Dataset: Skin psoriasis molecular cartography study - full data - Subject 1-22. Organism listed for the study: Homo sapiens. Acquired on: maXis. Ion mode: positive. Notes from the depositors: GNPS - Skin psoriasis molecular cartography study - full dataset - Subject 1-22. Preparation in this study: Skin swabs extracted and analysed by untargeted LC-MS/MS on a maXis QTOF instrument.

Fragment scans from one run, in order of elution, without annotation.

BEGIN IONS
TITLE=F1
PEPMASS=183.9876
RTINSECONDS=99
84.9445 176
90.9486 311
97.9678 216
102.9718 221
113.9622 186
114.9661 437
118.9606 261
125.0936 201
131.9739 261
137.0949 90
141.9664 271
142.9615 326
143.9926 281
154.0798 236
156.1322 246
159.9699 999
160.9606 216
161.9660 130
177.9760 226
179.9040 336
END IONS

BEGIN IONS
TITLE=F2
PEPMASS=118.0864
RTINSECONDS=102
98.9588 115
118.0862 999
END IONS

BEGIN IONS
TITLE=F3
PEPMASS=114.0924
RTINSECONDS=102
96.3188 35
114.0920 999
END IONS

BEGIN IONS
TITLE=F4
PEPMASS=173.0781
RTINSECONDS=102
84.9609 363
93.0689 424
110.0031 136
131.0300 477
148.9800 454
150.0106 348
155.1105 379
166.9908 522
173.0779 999
END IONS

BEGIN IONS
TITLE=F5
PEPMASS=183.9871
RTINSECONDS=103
97.9687 336
113.9643 210
131.0824 313
139.0383 336
139.1086 233
141.9586 551
142.9614 233
151.0717 378
154.0476 205
155.1055 290
159.9708 999
160.1445 126
162.0065 210
167.0757 187
167.9763 261
177.9780 285
END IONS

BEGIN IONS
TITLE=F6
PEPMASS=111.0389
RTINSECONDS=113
79.0181 760
88.0244 739
91.9943 228
97.0323 586
99.0163 576
100.0456 348
100.9364 195
111.0418 999
END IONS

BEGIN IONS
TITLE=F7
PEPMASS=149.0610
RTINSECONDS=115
84.9610 500
116.9698 396
117.0171 568
131.0642 534
132.0070 431
149.0577 999
END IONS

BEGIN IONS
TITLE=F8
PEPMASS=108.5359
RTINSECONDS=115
87.0145 999
90.9502 643
92.0343 356
105.9565 520
END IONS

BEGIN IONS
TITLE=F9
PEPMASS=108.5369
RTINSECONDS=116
87.0052 345
97.5166 292
98.4888 566
98.5116 999
END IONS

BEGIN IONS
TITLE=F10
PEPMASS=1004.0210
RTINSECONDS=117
570.9517 336
667.0894 269
677.9879 353
793.9565 361
801.6210 50
831.7695 462
839.1301 302
880.1901 235
881.7419 420
909.7344 285
931.4239 101
943.9742 764
943.9924 462
944.0130 999
944.0641 260
944.9831 453
946.0540 353
948.4402 118
948.8198 344
954.2468 227
END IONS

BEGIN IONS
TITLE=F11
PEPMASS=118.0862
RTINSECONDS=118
116.9698 684
118.0861 999
118.5252 157
END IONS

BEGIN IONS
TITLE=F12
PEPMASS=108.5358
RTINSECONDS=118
86.0068 263
87.0127 416
96.0070 310
97.5144 326
98.5125 999
100.6550 121
END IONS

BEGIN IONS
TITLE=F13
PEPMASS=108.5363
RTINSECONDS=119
87.0026 485
89.5097 290
96.0089 449
98.5123 999
104.6794 239
104.7995 188
END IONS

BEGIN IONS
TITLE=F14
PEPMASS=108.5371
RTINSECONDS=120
87.0016 442
89.7694 124
90.8027 849
98.5120 999
98.8225 133
END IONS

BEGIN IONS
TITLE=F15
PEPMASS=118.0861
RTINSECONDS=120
111.9676 213
118.0859 999
END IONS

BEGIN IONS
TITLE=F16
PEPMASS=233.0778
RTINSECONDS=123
89.0664 259
95.0820 173
142.0028 230
175.0918 216
179.0039 135
190.0529 341
217.1106 159
225.1883 115
233.0814 999
END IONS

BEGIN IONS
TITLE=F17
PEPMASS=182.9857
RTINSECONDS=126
95.0821 583
97.9742 530
113.9616 504
119.0865 601
123.0477 283
124.9559 513
125.0559 601
130.9706 592
131.9740 645
140.0435 327
141.9617 637
153.9540 539
159.9687 999
165.0087 141
165.0878 345
166.0881 530
177.9762 521
END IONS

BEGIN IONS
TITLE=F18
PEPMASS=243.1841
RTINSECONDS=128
102.0880 440
109.0670 522
115.0771 486
124.1240 504
135.9753 385
137.0903 486
146.8406 385
158.9895 321
179.0094 394
184.1795 358
184.9952 742
210.1476 578
220.9811 495
221.0077 339
225.1485 376
229.1465 431
243.1836 999
END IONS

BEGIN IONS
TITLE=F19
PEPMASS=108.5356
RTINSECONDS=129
87.0091 245
89.2673 355
96.0099 325
97.5148 670
98.5116 999
98.5264 340
END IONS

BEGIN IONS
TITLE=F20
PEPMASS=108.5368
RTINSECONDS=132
87.0048 214
88.0218 211
89.5060 211
90.9449 54
97.5153 614
98.5122 999
99.2935 81
END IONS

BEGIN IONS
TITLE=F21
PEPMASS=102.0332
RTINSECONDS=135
79.0169 442
84.9574 204
88.0224 999
88.0991 80
97.0265 297
98.0258 142
END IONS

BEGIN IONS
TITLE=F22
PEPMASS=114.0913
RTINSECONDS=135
92.7931 324
114.0922 999
END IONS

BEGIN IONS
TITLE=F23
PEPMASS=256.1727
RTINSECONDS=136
186.1650 300
190.0283 314
195.1014 371
199.1653 114
211.9323 464
216.0004 335
231.0885 385
232.9265 421
236.9516 185
239.1445 999
248.9390 378
END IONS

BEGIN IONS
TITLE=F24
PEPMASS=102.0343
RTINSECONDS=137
79.0182 586
84.9574 130
88.0229 999
97.0242 391
END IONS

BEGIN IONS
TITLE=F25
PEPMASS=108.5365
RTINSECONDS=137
89.5060 272
90.9449 201
97.5108 319
98.5112 999
98.6547 53
END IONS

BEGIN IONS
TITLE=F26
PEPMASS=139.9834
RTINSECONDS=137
84.9629 490
94.8748 592
116.9647 962
139.9817 999
END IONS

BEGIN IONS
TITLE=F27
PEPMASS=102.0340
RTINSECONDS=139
79.0191 613
85.0252 454
88.0240 999
97.0265 424
100.0278 984
END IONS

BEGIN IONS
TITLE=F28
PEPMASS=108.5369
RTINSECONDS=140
95.3498 141
98.3035 73
98.4316 203
98.5129 999
98.5287 384
98.6764 158
98.7119 175
END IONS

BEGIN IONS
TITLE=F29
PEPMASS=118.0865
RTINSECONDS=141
118.0878 999
118.2181 126
118.2635 144
END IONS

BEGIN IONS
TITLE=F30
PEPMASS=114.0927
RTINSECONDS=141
82.5450 449
91.5392 522
92.7337 147
114.0930 999
END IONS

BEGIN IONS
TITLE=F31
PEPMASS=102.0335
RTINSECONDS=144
79.0182 999
84.9556 85
88.0225 790
100.0437 119
END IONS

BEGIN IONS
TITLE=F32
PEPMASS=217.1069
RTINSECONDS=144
97.0951 999
143.1019 969
161.9838 681
173.0815 863
181.1274 575
193.0023 621
END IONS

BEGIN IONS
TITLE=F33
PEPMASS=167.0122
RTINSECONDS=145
84.9574 806
132.0745 435
136.0495 822
144.9628 790
149.0676 629
149.0846 612
151.0949 725
165.0700 999
END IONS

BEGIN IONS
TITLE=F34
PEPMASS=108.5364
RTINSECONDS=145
90.9411 630
96.0164 999
98.0081 876
98.8819 178
99.8907 164
END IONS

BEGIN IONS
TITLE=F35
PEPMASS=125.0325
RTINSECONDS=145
117.0926 999
125.0310 890
END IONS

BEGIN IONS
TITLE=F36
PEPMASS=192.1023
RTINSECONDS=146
87.0387 173
113.0579 182
129.9833 263
162.9899 195
167.9768 286
173.9757 259
175.0446 272
188.0032 241
192.1039 999
END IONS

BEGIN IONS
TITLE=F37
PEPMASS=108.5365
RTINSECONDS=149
77.9983 356
79.6539 244
87.0016 393
97.5108 287
98.5127 999
98.6724 197
END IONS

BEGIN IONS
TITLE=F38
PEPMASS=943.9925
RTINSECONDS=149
260.8946 201
406.9123 162
451.4879 243
462.7681 141
462.9220 34
470.6961 137
551.1898 132
568.9397 115
589.7339 226
682.0577 188
684.5884 171
698.7620 137
709.8040 158
723.2509 162
740.9741 171
761.0710 137
769.9594 137
787.7347 128
816.0212 260
821.0831 102
821.7726 124
869.7178 226
909.5851 132
943.9941 999
END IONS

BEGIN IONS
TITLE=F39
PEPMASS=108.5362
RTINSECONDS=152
96.0136 228
98.5121 999
99.2498 128
END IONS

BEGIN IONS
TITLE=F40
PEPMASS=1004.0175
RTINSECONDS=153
233.0932 390
295.0294 491
319.1065 169
335.0031 356
434.8075 212
483.5006 398
515.4991 195
520.8934 347
547.0806 339
554.0212 542
557.9869 229
651.2876 305
730.9802 593
741.9587 313
764.8483 279
790.9847 339
815.8956 322
861.9899 356
866.3494 500
866.8702 432
871.5884 262
894.8060 271
917.3350 466
941.9493 262
944.0135 999
944.1104 178
944.9995 339
983.0032 237
END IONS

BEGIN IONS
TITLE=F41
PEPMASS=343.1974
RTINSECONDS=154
101.0203 374
163.0684 356
184.1335 452
195.8072 330
202.1061 417
215.0197 365
221.0696 313
228.1212 426
228.9326 452
243.1422 999
256.1511 391
269.0032 504
285.2874 504
293.2054 487
303.9880 52
309.2128 391
341.2466 356
END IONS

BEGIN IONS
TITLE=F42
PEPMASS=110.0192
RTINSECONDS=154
87.0047 999
88.0169 229
90.9221 479
98.0100 375
99.0123 437
100.9584 111
107.0191 173
END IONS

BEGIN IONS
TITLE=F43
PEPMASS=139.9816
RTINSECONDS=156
82.0275 546
84.9592 462
100.0099 101
102.9689 453
111.0419 243
116.9656 369
117.9684 520
117.9848 479
120.9769 395
125.0203 294
127.9581 462
139.9838 999
END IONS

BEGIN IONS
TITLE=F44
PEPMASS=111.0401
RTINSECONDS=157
88.0244 999
91.0283 461
96.0070 384
99.0135 489
101.0503 265
106.0364 363
END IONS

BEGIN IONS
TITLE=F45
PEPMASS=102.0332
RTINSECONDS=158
79.0181 470
84.9610 448
88.0270 536
88.8863 242
97.0315 999
END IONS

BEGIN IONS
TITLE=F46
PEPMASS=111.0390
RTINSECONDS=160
77.9966 258
79.0164 315
87.0054 239
88.0220 726
96.0098 349
97.0285 359
99.0104 999
100.0298 291
105.0174 425
108.9591 91
END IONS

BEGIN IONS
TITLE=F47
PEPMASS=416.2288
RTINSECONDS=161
123.1169 999
165.0164 230
202.1064 919
207.0582 433
209.1201 230
223.0932 460
237.0894 248
310.1682 380
378.2580 451
410.3524 53
416.2263 336
END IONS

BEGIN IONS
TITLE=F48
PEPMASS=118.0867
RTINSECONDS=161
117.9654 235
118.0878 999
END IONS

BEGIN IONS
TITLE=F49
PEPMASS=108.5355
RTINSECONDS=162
86.9998 999
89.8637 118
90.9510 940
96.0090 392
99.0144 881
END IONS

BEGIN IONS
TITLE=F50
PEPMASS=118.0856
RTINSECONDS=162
98.5126 239
118.0858 999
END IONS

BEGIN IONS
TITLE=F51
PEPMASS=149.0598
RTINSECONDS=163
89.9410 313
90.9733 150
106.0344 116
107.0481 449
113.9602 415
149.0576 999
END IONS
